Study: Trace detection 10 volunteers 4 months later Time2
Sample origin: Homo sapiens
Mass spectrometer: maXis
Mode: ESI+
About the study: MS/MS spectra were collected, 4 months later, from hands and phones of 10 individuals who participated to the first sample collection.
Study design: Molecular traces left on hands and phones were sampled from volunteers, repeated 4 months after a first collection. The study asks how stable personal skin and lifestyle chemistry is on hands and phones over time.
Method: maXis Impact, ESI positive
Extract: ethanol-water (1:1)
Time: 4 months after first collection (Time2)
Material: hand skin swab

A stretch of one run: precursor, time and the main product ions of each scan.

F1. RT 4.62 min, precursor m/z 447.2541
mz,intensity
447.2603,100
393.0934,76
307.0764,44
193.1250,38
139.1074,36
434.8684,36
333.2138,36
351.1766,36
111.0883,35
305.0569,35

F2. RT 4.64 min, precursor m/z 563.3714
mz,intensity
563.3737,100
561.3406,13
445.2691,5
145.1023,5
177.0863,4
303.1790,4
225.1466,4
543.2490,4
231.1239,4
405.7200,4

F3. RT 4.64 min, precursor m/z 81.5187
mz,intensity
79.0173,100
74.8364,6

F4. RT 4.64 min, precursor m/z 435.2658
mz,intensity
433.2507,100
433.2025,42
107.0848,40
109.1044,39
377.1808,39
259.0977,38
205.0811,38
279.2239,37
173.1349,36
223.0997,36

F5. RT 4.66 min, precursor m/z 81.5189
mz,intensity
79.0148,100

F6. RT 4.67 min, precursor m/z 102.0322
mz,intensity
88.0232,100
79.0175,95
102.0321,16
97.0278,16
100.0337,15
91.0283,15
98.0353,14
80.9928,6
90.8778,3

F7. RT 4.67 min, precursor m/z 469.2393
mz,intensity
469.2418,100
467.2808,56
467.2522,46
341.2231,27
453.2674,25
446.1505,24
411.8849,23
251.1037,23
466.2878,23
197.1199,22

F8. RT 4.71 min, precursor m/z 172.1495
mz,intensity
172.1499,100
128.1059,21
142.1223,17
156.1348,9
100.0745,7
143.1247,6
129.1088,5
101.0838,4
122.0903,4
170.1548,4

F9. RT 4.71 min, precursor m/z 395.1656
mz,intensity
395.1673,100
393.2388,30
365.2831,23
305.2168,17
163.1030,17
104.0788,17
167.0716,16
267.1556,16
209.1138,15
240.2304,15

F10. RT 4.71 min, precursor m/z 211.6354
mz,intensity
200.1287,100
209.1342,45
193.1177,16
95.0803,13
201.1482,12
191.1213,10
133.1034,7
201.9694,7
200.2083,7
114.0316,6

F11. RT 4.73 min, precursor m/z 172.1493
mz,intensity
172.1494,100
128.1064,38
142.1216,14
114.0898,11
113.1293,9
122.0878,7
155.1154,6
150.0122,5
125.1437,5
121.1003,5

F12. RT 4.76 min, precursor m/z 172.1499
mz,intensity
172.1499,100
150.0136,19
131.9999,17
128.1065,16
122.0901,11
140.9538,11
114.0891,11
139.0370,10
126.0911,9
113.9616,9

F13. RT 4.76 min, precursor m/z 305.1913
mz,intensity
227.0950,100
285.0877,99
169.0454,97
289.1412,94
239.0963,90
290.0522,90
204.1475,87
286.2785,87
287.1851,86
245.0726,84

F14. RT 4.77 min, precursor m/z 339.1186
mz,intensity
339.1205,100
166.9729,28
209.1486,17
156.0714,16
191.0777,13
85.1024,13
196.1991,13
291.1518,13
95.0630,12
337.1992,12

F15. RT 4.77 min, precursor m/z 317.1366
mz,intensity
163.0034,100
315.1440,45
317.1376,44
279.2310,31
315.1787,31
315.0586,30
285.1351,30
181.0216,29
240.2304,29
298.2307,28

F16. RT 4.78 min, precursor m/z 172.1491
mz,intensity
172.1505,100
150.0100,38
104.0079,24
153.0897,23
137.0962,22
116.0898,20
128.1058,20
113.1319,19
168.1385,18
86.0949,18

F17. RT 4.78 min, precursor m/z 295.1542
mz,intensity
155.1436,100
107.9001,45
202.1224,43
117.9975,42
173.1509,42
210.1082,41
273.1618,40
243.1077,39
274.1693,37
123.0797,36

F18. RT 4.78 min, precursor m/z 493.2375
mz,intensity
491.2535,100
491.2969,87
249.1100,81
314.2008,69
293.1754,54
469.2952,50
149.1387,48
246.1270,48
305.1337,47
283.1189,44

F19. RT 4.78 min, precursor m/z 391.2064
mz,intensity
391.2075,100
241.1505,32
349.2552,30
129.1270,29
328.2035,29
322.8067,28
149.0232,28
175.1074,27
342.1358,27
363.1562,26

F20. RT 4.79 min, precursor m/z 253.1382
mz,intensity
253.1398,100
105.0658,32
155.1476,31
113.0222,31
217.1646,30
222.1168,30
121.1024,30
125.1058,29
241.1098,28
170.0326,27

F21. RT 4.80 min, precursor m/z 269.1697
mz,intensity
223.1280,100
269.1718,61
217.0942,24
195.1380,24
250.1268,23
180.9463,23
206.9385,23
241.2397,23
125.0937,22
221.0651,21

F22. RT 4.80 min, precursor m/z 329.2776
mz,intensity
171.0996,100
329.2819,77
84.0796,56
125.0948,48
183.0351,34
173.1401,32
313.2066,31
298.1716,29
306.0482,29
189.1136,29

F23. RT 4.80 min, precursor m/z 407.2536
mz,intensity
407.2481,100
105.0525,45
291.1119,38
390.2473,35
305.1470,31
121.0423,30
215.1277,30
389.1481,28
131.0813,27
257.0898,27

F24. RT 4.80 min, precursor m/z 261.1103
mz,intensity
185.1088,100
241.0975,72
250.1173,72
205.1210,69
95.0861,60
225.0809,56
242.1214,56
233.0325,54
239.0222,53
101.0574,52

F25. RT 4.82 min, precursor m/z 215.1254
mz,intensity
105.0533,100
175.0649,14
182.0590,13
202.1305,13
155.0632,12
182.1100,12
172.0837,11
173.9554,11
106.0553,11
215.1263,11

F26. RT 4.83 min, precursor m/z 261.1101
mz,intensity
261.1079,100
209.1453,31
89.0673,29
216.0895,29
220.9467,27
230.0858,25
97.9859,24
222.1850,23
138.0249,22
217.0881,21

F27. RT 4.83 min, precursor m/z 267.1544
mz,intensity
258.1049,100
224.1592,95
210.1827,88
249.1363,87
255.1246,84
236.0866,79
123.0794,75
95.0472,73
105.0669,73
215.1748,71

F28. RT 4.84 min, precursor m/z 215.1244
mz,intensity
105.0543,100
125.0971,38
215.1266,37
125.0659,34
148.0808,34
202.1082,34
148.0444,33
167.0460,33
106.0577,32
135.0600,29

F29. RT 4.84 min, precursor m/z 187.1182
mz,intensity
187.1173,100
176.0752,44
142.1378,43
90.0525,38
145.9554,38
136.9633,36
163.9455,36
119.0852,34
116.0597,33
164.9664,33

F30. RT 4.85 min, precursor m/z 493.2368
mz,intensity
493.2387,100
491.2270,30
359.2261,27
491.2826,24
410.2389,20
133.0989,18
221.1187,18
361.1411,17
183.0946,16
385.1115,16
